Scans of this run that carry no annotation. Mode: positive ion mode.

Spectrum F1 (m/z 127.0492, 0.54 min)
Peak m/z,INTENSITY
127.0486,9999
84.9602,1948
110.0220,1187
79.9753,619
86.9634,426
116.9709,335
99.0017,323
109.0408,284
98.0935,245

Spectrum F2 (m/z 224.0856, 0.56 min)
Peak m/z,INTENSITY
178.0854,9999
176.0678,1655
137.0589,1220
160.0774,749
162.0541,737
88.0380,713
179.0866,592
143.0483,519
163.0824,507
178.1331,507
150.0513,435
164.0806,423

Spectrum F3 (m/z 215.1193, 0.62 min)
Peak m/z,INTENSITY
170.0615,9999
125.0045,4895
95.0479,1936
215.1191,1839
153.0342,1312
136.0717,560
101.0605,496
146.9972,496
196.0907,496
182.9804,448
171.0659,416
172.0602,416

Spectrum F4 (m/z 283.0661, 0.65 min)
Peak m/z,INTENSITY
283.0634,9999
150.0895,1093
223.1477,1011
133.0826,956
97.1017,929
150.0746,929
81.0686,901
237.0671,901
169.9968,847
223.2133,820
154.0874,710
222.0817,710
230.9701,683
267.1411,683

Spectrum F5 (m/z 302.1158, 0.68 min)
Peak m/z,INTENSITY
138.0911,9999
302.1183,3313
163.0121,1493
139.0990,1433
85.0776,1105
141.1116,1045
160.0040,1015
258.0354,1015
140.1086,985
161.0713,985
178.0517,865
300.1310,865
124.0711,835
254.8595,835

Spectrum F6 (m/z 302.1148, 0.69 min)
Peak m/z,INTENSITY
138.0918,9999
117.0463,1804
170.0601,1745
110.1010,1390
300.1492,1006
86.9781,947
185.1051,947
95.0469,917
94.0362,858
300.0818,858
256.1484,799
206.9975,769
238.1139,769
283.2629,769

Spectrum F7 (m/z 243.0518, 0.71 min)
Peak m/z,INTENSITY
126.0108,9999
144.0218,1648
227.0595,1404
198.0340,1077
99.0001,460
195.0310,427

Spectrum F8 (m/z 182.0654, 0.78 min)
Peak m/z,INTENSITY
182.0658,9999
141.9566,2810
97.9681,2303
167.0417,2229
159.9682,1985
165.0406,1686
150.0547,861
141.9155,655
119.0691,599
160.9754,599
130.9643,543
136.9509,524
125.9652,487
118.9488,468

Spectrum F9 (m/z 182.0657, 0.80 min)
Peak m/z,INTENSITY
182.0660,9999
159.9669,2627
97.9701,2168
150.0533,2041
113.9602,1097
141.9491,1046
131.9716,995
124.0320,969
154.0719,944
165.0758,867
155.0586,765
119.0704,714
84.9584,688
148.1047,663

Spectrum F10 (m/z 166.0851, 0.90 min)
Peak m/z,INTENSITY
120.0787,9999
166.0870,4006
84.9589,1481
124.0892,1047
148.1147,704
156.0646,632
124.9551,578
107.0476,505
121.0859,487
121.0674,451
131.0491,451

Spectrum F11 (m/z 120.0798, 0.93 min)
Peak m/z,INTENSITY
120.0798,9999
103.0537,904
118.0819,550
96.9940,354

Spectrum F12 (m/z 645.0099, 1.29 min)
Peak m/z,INTENSITY
645.0159,9999
468.0565,2066
604.9742,1903
476.9059,1630
489.9648,1413
398.9762,1250
487.0266,1250
348.8866,1196
642.0133,978
158.9603,869
444.9107,869

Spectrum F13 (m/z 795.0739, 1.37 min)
Peak m/z,INTENSITY
644.0097,9999
368.0513,1501
646.0244,1262
507.4333,1194
645.0110,1160
418.0032,1092
516.5135,1092
607.8074,1092
366.4262,922
172.1014,887
319.1340,887
162.0460,853
557.0815,853
152.0657,819

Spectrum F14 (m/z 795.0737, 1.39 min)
Peak m/z,INTENSITY
644.0106,9999
174.0496,1319
701.9869,1269
645.0425,990
515.8889,914
549.8542,837
489.5413,812
532.4423,762
646.0282,710
600.9814,660
580.6113,584
659.9492,533
750.5910,507
579.0244,457

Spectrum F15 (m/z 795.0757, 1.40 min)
Peak m/z,INTENSITY
644.0110,9999
645.0119,1533
174.0533,1227
536.8157,920
443.0512,757
313.7906,716
592.1243,716
646.0126,716
172.0972,613
631.9428,532
80.9501,511
368.9846,511
691.9538,491
624.0538,470

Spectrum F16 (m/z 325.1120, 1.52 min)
Peak m/z,INTENSITY
174.0518,9999
89.0609,1384
110.0702,1211
208.0228,1072
228.0204,1003
175.0531,934
209.9957,900
272.9723,900
278.9251,900
281.0603,900
143.0084,831
213.1224,831
162.0531,796
160.9969,761

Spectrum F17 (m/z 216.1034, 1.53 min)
Peak m/z,INTENSITY
171.0464,9999
125.0048,2129
216.1040,789
172.0578,706
95.0511,477
126.0062,413
189.0567,413

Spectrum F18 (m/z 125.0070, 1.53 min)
Peak m/z,INTENSITY
84.9584,9999
102.9713,1787
96.0852,531

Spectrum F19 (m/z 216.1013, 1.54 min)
Peak m/z,INTENSITY
171.0468,9999
125.0054,1673
216.1049,525

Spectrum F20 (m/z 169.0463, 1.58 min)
Peak m/z,INTENSITY
169.0473,9999
146.0146,1127
125.9902,1009
144.9816,801
150.9736,742
125.9625,712
99.0547,682
128.0154,682
99.0378,653
126.9621,653
140.0479,653
125.0060,623
98.9828,594
149.9780,594

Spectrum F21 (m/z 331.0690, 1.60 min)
Peak m/z,INTENSITY
221.0317,9999
203.0210,8759
331.0708,4553
185.0091,2961
139.0056,1847
221.0097,1465
167.0009,1401
141.0221,1306
286.9760,1210
237.0150,1146
147.0629,1083
142.0321,1051
294.8743,892
159.0375,860

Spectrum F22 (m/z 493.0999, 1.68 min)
Peak m/z,INTENSITY
347.0417,9999
346.0343,6064
329.0324,2458
349.0423,2272
348.0450,1850
285.0368,1780
218.9920,1499
156.9928,1382
302.0506,1359
311.0206,1194
184.9856,1077
256.0499,1077
217.9944,1054
303.0427,1007

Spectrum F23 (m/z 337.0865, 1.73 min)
Peak m/z,INTENSITY
191.0295,9999
192.0309,2230
317.0844,1396
299.1512,743
161.0458,607
125.0121,546
273.0881,546
145.0610,501
335.1026,485
283.0370,455
318.0826,455
319.0764,455
101.0562,440
160.0507,440

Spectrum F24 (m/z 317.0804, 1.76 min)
Peak m/z,INTENSITY
169.0462,9999
170.0506,1955
273.0916,602
301.0693,483
255.0778,412
317.0827,412

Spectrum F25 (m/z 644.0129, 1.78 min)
Peak m/z,INTENSITY
644.0105,9999
499.0885,1900
353.0523,1605
497.0703,1218
244.9792,738
328.1455,701
498.9074,701
228.9690,646
287.0446,646
239.9854,627
496.9548,627
466.5477,609
499.0365,609
421.0145,590

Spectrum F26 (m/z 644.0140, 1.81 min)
Peak m/z,INTENSITY
644.0107,9999
602.0389,1020
502.1152,846
300.0193,821
371.0514,796
243.0806,771
457.4820,771
343.0339,721
364.1778,696
276.9922,647
369.0235,647
497.0491,647
584.3467,622
274.0151,597

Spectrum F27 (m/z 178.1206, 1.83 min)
Peak m/z,INTENSITY
178.1235,9999
119.0496,5053
128.9489,1031
172.9669,1031
141.0882,893
113.9612,756
161.0460,584

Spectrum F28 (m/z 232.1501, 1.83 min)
Peak m/z,INTENSITY
232.1515,9999
86.0964,4222
221.0332,2133
132.1003,1778
133.1028,1733
118.0276,1378
227.0080,1378
205.0973,1244
122.8941,1200
162.9738,1200
209.9250,1022
131.0755,933
140.0330,933
185.0930,889

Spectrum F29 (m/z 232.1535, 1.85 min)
Peak m/z,INTENSITY
232.1573,9999
132.0984,2561
101.0603,1260
221.0703,1016
83.0468,976
204.0289,935
166.9967,853
192.9610,732

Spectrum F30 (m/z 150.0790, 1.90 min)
Peak m/z,INTENSITY
144.0578,9999
94.0405,6469
112.0312,5688
128.0501,5156
77.0214,3635
125.0024,3552
110.0694,1294
150.0792,1067
85.0360,821
145.0652,718
107.0840,657
110.0109,657
124.0722,616
128.0125,575

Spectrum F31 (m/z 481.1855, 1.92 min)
Peak m/z,INTENSITY
481.1888,9999
227.0384,876
271.1444,876
375.7558,876
292.0107,815
274.0448,755
235.0949,695
417.2819,695
259.1180,665
403.8761,665
209.0146,634
464.1005,634
215.1142,604
363.9329,604

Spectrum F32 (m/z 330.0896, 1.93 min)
Peak m/z,INTENSITY
328.0915,9999
330.0878,5419
310.0804,3603
169.0025,3379
142.0855,1815
282.0924,1787
311.0731,1648
312.0814,1537
170.9989,1452
180.0933,1424
143.0931,1229
143.0053,1173
152.0222,1117
160.0361,1061

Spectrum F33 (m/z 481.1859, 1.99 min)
Peak m/z,INTENSITY
481.1896,9999
417.3781,832
240.0743,637
479.1990,637
352.1025,619
451.1079,602
274.0682,549
123.0111,513
448.9247,513
177.0139,478
270.0485,460
227.0190,442
479.0059,442
269.0932,425

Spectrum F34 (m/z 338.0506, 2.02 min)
Peak m/z,INTENSITY
189.0243,9999
259.0780,9232
338.0525,1731
155.0381,1626
190.0264,1243
261.0826,906
191.0215,859
260.0758,825
319.1281,674
248.9118,511
249.0509,511
147.0053,406

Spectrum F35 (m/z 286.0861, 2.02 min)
Peak m/z,INTENSITY
125.0214,9999
242.0508,5600
88.0207,3982
116.0172,3474
286.0834,3442
198.0579,3083
237.9907,1167
222.1141,1138
160.0075,1078
182.1235,1048
169.0061,958
135.0792,928
220.0245,928
97.1022,839

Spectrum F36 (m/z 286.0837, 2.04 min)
Peak m/z,INTENSITY
125.0220,9999
242.0438,1826
88.0211,1672
116.0140,1640
242.0162,1578
110.1022,1393
163.0589,1177
275.0330,1177
281.9139,991
229.1067,959
239.0865,959
255.0398,929
121.0382,898
240.0682,898

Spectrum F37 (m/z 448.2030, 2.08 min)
Peak m/z,INTENSITY
448.2041,9999
215.0825,1021
183.1172,518
430.1919,398
216.0819,390
446.1599,345
138.0889,315
201.0697,308
429.0988,308
158.1371,285
365.1893,263
438.3352,263
176.0194,255
238.9451,248

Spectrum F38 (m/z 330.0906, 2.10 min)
Peak m/z,INTENSITY
328.0930,9999
330.0909,4336
169.0023,2575
141.0094,2073
142.0850,1990
282.0947,942
160.0920,817
115.0124,796
143.0050,670
264.0814,544
140.0720,534
284.0836,534
310.0798,534
113.0126,513

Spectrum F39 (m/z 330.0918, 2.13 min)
Peak m/z,INTENSITY
328.0947,9999
330.0907,4279
141.0088,1853
169.0035,1816
282.0850,1369
310.0849,1128
312.0782,790
142.0889,694
284.0878,694
311.0950,646
143.0088,615
140.0684,428
154.0184,422

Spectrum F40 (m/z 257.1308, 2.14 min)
Peak m/z,INTENSITY
86.0591,9999
212.0763,1815
257.1280,1241
213.0720,833
155.0386,796
133.0575,648
216.9392,574
225.0966,537
239.1373,518
87.0592,500
134.0917,482
147.0568,482
131.0718,444
238.0839,426

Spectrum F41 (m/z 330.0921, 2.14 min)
Peak m/z,INTENSITY
328.0926,9999
330.0915,7958
282.0867,2773
169.0043,2383
141.0088,2333
142.0849,2295
124.0748,1526
170.9990,1526
310.0820,1324
312.0859,1324
160.0967,996
284.0822,984
143.0067,643
200.0257,643

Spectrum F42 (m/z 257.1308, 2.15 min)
Peak m/z,INTENSITY
86.0587,9999
257.1293,4875
212.0732,4697
87.0526,961
214.0679,871
149.9929,783
193.9746,659
103.0263,623
142.0905,605
213.0798,569
230.2413,551
177.0136,516
237.8583,516
84.0437,498

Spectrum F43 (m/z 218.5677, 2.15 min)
Peak m/z,INTENSITY
88.0376,9999
126.0118,6420
192.0618,6147
174.0568,3657
176.0665,2685
146.0583,2607
156.0230,2296
128.0492,2140
216.0640,1985
140.0474,1867
201.0451,1750
149.0595,1595
139.0349,1439
175.0587,1206

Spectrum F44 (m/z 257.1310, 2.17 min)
Peak m/z,INTENSITY
86.0589,9999
212.0705,5380
87.0672,1848
212.0204,924
156.0509,785
87.0414,762
138.0933,693
179.9860,646
149.1031,623
189.0447,623
235.1350,623
193.1033,601
187.0516,577
214.9311,577

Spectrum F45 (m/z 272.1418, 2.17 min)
Peak m/z,INTENSITY
101.0694,9999
270.1409,1177
125.0257,1078
170.0670,1000
228.0698,1000
226.1531,843
172.0599,804
227.1000,765
184.1576,745
226.8365,706
221.1229,666
227.0843,608
127.0665,588
262.1512,588

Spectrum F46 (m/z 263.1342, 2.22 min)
Peak m/z,INTENSITY
261.1302,9999
263.1354,3633

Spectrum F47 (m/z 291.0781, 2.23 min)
Peak m/z,INTENSITY
289.0889,9999
291.0811,1131
231.0810,629

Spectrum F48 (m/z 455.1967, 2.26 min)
Peak m/z,INTENSITY
455.1915,9999
284.1391,9608
145.0428,3791
125.0046,1844
179.0570,1817
285.1526,1662
135.0877,1324
254.0924,1221
286.1391,1142
256.1463,1117
273.1029,1117
167.0629,1065
349.1957,1065
380.0997,1039

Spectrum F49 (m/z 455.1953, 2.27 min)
Peak m/z,INTENSITY
284.1413,9999
455.1930,6674
145.0403,2922
256.1454,1576
411.2143,1422
285.1375,1061
254.0995,984
239.0873,952
124.0741,919
394.1981,788
195.0698,646
125.0028,580
179.0879,580
117.0447,558

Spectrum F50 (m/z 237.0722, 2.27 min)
Peak m/z,INTENSITY
237.0720,9999
89.0598,1555
133.0826,1421
138.9868,911
180.0343,911
214.9269,831
132.0832,804
120.0444,751
207.0036,751
109.0654,697
124.0735,697
156.9928,643
169.0069,617
221.0426,617

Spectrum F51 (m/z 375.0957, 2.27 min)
Peak m/z,INTENSITY
375.0932,9999
138.0107,6830
126.0108,2330
128.0288,1753
242.0522,1614
196.0537,1374
272.0698,1355
224.0482,1116
125.0031,856
247.0314,837
88.0198,777
373.0849,657
373.1772,657
202.0550,637

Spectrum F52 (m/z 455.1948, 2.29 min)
Peak m/z,INTENSITY
284.1398,9999
455.1898,3816
145.0423,3261
125.0064,2231
411.2075,1586
285.1435,1495
256.1432,1371
138.0906,1348
254.0970,1223
412.2122,1211
125.0766,1178
167.0638,1144
113.0742,1132
348.1342,1019

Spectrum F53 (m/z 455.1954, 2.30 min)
Peak m/z,INTENSITY
284.1416,9999
455.1953,4140
145.0413,2590
285.1443,2450
411.2079,1897
125.0043,1777
239.0832,1411
254.0941,1138
348.1364,1045
138.0898,992
256.1435,819
367.2152,806
179.0780,765
124.0749,699

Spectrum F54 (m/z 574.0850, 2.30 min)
Peak m/z,INTENSITY
574.0839,9999
455.0576,1777
255.0228,1592
201.0417,1445
499.0559,1230
126.0115,1103
236.0468,947
125.0071,859
241.0400,605
409.0560,596
270.0381,586
306.0538,566
213.0128,557
243.0527,557

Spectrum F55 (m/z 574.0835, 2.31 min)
Peak m/z,INTENSITY
574.0837,9999
499.0490,970
201.0446,806
255.0236,803
455.0627,781
270.0372,651
298.0304,538
126.0102,508
156.0209,447
530.0864,407
167.0248,404
268.0474,374
160.0262,331
457.0555,286

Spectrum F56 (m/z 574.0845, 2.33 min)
Peak m/z,INTENSITY
574.0831,9999
499.0548,1155
455.0652,785
530.0964,731
255.0260,627
160.0224,464
201.0439,442
241.0372,438
298.0264,438
126.0138,406
227.0331,383
268.0472,379
156.0193,347
193.0427,334

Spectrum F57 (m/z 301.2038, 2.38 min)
Peak m/z,INTENSITY
283.1742,9999
133.0845,2335
89.0589,2175
284.1772,1277
177.1116,1125

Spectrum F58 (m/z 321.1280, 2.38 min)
Peak m/z,INTENSITY
319.1353,9999
321.1320,7074
261.1294,950

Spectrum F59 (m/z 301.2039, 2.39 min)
Peak m/z,INTENSITY
283.1743,9999
133.0848,2585
89.0589,2076
284.1779,1333
177.1115,1218

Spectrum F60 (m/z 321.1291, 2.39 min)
Peak m/z,INTENSITY
319.1356,9999
321.1332,1677
261.1283,578

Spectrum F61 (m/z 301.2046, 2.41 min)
Peak m/z,INTENSITY
283.1745,9999
89.0591,2981
133.0847,2658
177.1111,1155
284.1771,1057

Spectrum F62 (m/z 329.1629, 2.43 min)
Peak m/z,INTENSITY
265.1272,9999
103.0377,8319
311.1315,6547
191.0905,2469
147.0650,1451
266.1306,1354
235.1158,1324
103.0744,1178
163.0951,838
207.1217,832
312.1349,829
119.0695,598
104.0421,565
87.0434,474

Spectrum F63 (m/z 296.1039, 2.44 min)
Peak m/z,INTENSITY
296.1047,9999
198.0290,4482
169.0032,3325
152.0247,2785
141.0075,2134
103.0366,1655
89.0593,1462
133.0850,1290
125.0143,1150
171.0027,605
170.0362,578
140.0252,539
177.1129,532
87.0415,525

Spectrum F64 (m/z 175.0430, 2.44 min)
Peak m/z,INTENSITY
175.0440,9999
155.0449,4563
146.0408,1290
133.0351,734
154.0570,575
126.0465,536
150.0108,397
165.0385,397
144.0374,337

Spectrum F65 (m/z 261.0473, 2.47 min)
Peak m/z,INTENSITY
155.0383,9999
261.0443,5703
113.0160,1864
138.0111,1666
125.0225,1118
81.0372,811
197.1287,658
128.0335,636
237.0535,614
216.9483,592
239.0613,592
230.0585,570
245.0814,570
194.0477,548

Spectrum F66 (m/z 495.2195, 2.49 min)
Peak m/z,INTENSITY
495.2176,9999
124.9998,2603
375.1945,1370
293.0170,908
133.0831,702
169.0288,685
438.1788,617
148.9930,599
398.0805,582
478.1340,582
237.1277,565
350.0925,565
450.1936,565
492.0515,565

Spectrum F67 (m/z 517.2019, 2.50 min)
Peak m/z,INTENSITY
517.2038,9999
437.2361,5610
438.2247,1036
447.0797,991
326.0178,946
243.1111,833
158.0145,810
437.1801,810
188.9832,788
133.0708,721
239.0843,721
315.0946,698
357.1794,698
185.0302,676

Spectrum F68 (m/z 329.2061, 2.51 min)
Peak m/z,INTENSITY
133.0849,9999
89.0589,8900
327.2003,8871
177.1111,3838
134.0883,1128
221.1371,827
283.1737,715
239.1476,704
90.0619,588
178.1145,487

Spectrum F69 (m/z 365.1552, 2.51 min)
Peak m/z,INTENSITY
365.1557,9999
363.1620,1887
251.0849,328
305.1599,248
207.0507,197
163.0323,143
259.0835,140
276.7571,140
277.0947,140
339.1594,119
189.0387,113
201.0779,113
167.0271,107
205.0431,107

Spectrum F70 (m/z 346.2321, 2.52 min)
Peak m/z,INTENSITY
327.2006,9999
89.0589,4470
133.0849,4314
328.2040,2749
177.1113,1855
183.0768,1549
329.2065,640
344.2267,551
221.1385,431
90.0627,429
134.0884,408

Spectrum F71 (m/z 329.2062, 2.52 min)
Peak m/z,INTENSITY
133.0850,9999
327.2008,9804
89.0589,8759
177.1111,4223
134.0890,1057
283.1746,878
239.1481,807
221.1371,805
178.1148,586
90.0624,538
329.2057,422

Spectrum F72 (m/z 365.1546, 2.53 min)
Peak m/z,INTENSITY
363.1617,9999
365.1573,2917
305.1555,1143

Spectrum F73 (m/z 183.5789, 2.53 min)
Peak m/z,INTENSITY
161.0646,9999
139.0509,3920
163.0244,1905
145.0162,1793
148.0556,1426
126.0427,1285
135.0483,444
159.9664,438
162.0658,420
181.0377,420

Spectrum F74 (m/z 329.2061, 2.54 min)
Peak m/z,INTENSITY
327.2006,9999
133.0848,9936
89.0588,8373
177.1111,4196
134.0880,996
283.1740,867
221.1377,791
239.1486,775
178.1148,669
90.0623,537
329.2067,450

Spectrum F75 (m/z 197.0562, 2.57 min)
Peak m/z,INTENSITY
197.0571,9999
168.0542,5229
146.0394,1189
139.0538,852
148.0547,705
155.0433,626
159.0483,490
179.0695,374
126.0423,362
133.0156,331
119.0524,313
177.0480,270
151.0744,264
126.9561,245

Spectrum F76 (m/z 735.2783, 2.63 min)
Peak m/z,INTENSITY
735.2787,9999
409.1743,4135
277.0951,1515
233.0679,1477
251.0796,1399
410.1777,1067
365.1490,889
189.0427,662
321.1223,559
207.0525,517
362.1270,462
393.2115,412
607.1580,393
259.0864,372

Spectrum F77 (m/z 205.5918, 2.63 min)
Peak m/z,INTENSITY
183.0760,9999
161.0653,7545
139.0506,2989
163.0276,2387
145.0178,2295
189.0435,1601
126.0408,1491
148.0567,1321
181.0354,1084
184.0823,686
196.0887,576
119.0008,500
138.0461,491
181.1882,440

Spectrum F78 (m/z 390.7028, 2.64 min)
Peak m/z,INTENSITY
371.2271,9999
133.0850,3828
89.0588,3593
205.0905,3496
372.2303,2558
177.1113,1883
388.2538,1545
373.2329,600
221.1369,422

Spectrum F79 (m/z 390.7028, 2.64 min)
Peak m/z,INTENSITY
371.2269,9999
133.0848,3491
205.0901,3347
89.0590,3066
372.2306,2593
177.1112,1920
388.2535,1452
373.2320,585
221.1376,543

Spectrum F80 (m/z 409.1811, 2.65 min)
Peak m/z,INTENSITY
409.1820,9999
407.1876,3847
349.1815,393

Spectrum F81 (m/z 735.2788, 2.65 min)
Peak m/z,INTENSITY
735.2784,9999
409.1744,4170
277.0936,1875
233.0668,1670
410.1786,1113
365.1497,1076
321.1211,1048
251.0780,1011
189.0426,721
361.1179,597
207.0536,557
163.0253,348
301.0949,335
319.1065,321

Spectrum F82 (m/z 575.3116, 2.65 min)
Peak m/z,INTENSITY
205.0905,9999
390.2005,1276
390.7020,538
183.0773,496
206.0929,450

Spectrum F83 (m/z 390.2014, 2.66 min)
Peak m/z,INTENSITY
371.2271,9999
133.0850,3589
89.0589,3149
372.2303,2214
177.1114,1755
388.2545,1638
205.0905,1605
221.1378,547
373.2321,499

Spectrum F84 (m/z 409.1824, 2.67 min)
Peak m/z,INTENSITY
407.1884,9999
409.1856,1694
349.1830,1067

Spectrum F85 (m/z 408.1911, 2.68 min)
Peak m/z,INTENSITY
408.1921,9999
349.1825,5714
350.1850,838

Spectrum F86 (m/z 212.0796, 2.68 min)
Peak m/z,INTENSITY
212.0803,9999
183.0775,2624
161.0648,2057
139.0518,1077
179.0022,439
126.0482,370
145.0173,359
138.0303,348
146.0388,343
163.0253,295
135.0653,236
168.0542,220
131.0644,214
133.0925,214

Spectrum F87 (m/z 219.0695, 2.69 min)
Peak m/z,INTENSITY
219.0692,9999
168.0534,4072
190.0654,3418
155.0472,1119
181.0628,1017
146.0405,892
161.0644,876
139.0511,813
159.0489,687
148.0573,569
126.0434,401
133.0347,373
117.0397,334
177.0441,255

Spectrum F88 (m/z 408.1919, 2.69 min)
Peak m/z,INTENSITY
408.1916,9999
349.1828,5273
350.1856,681

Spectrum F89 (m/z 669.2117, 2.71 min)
Peak m/z,INTENSITY
271.0302,9999
399.1852,5556
156.0110,4521
272.0319,1971
103.0378,1863
353.1791,1384
400.1876,1185
191.0934,815
273.0265,796
235.1182,527
147.0663,520

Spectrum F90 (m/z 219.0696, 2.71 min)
Peak m/z,INTENSITY
219.0698,9999
190.0674,3110
168.0540,3010
139.0502,1516
146.0409,1516
159.0312,1020
177.0426,890
161.0664,876
148.0578,718
155.0490,625
126.0417,596
152.0602,546
181.0581,510
117.0390,395

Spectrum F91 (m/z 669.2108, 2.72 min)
Peak m/z,INTENSITY
271.0308,9999
399.1853,7323
156.0093,3603
272.0322,1582
353.1796,1566
400.1895,1308
147.0639,768
103.0383,547
274.0239,525
235.1114,487
401.1897,456
323.1675,441

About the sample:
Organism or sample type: Homo sapiens
MS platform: maXis
Study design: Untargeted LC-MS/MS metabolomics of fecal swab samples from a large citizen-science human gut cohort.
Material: feces
Clinical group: unhealthy (not otherwise specified)
Extract: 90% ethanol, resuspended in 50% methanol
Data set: AmericanGut3K dataset
Tags: Fecal
Repository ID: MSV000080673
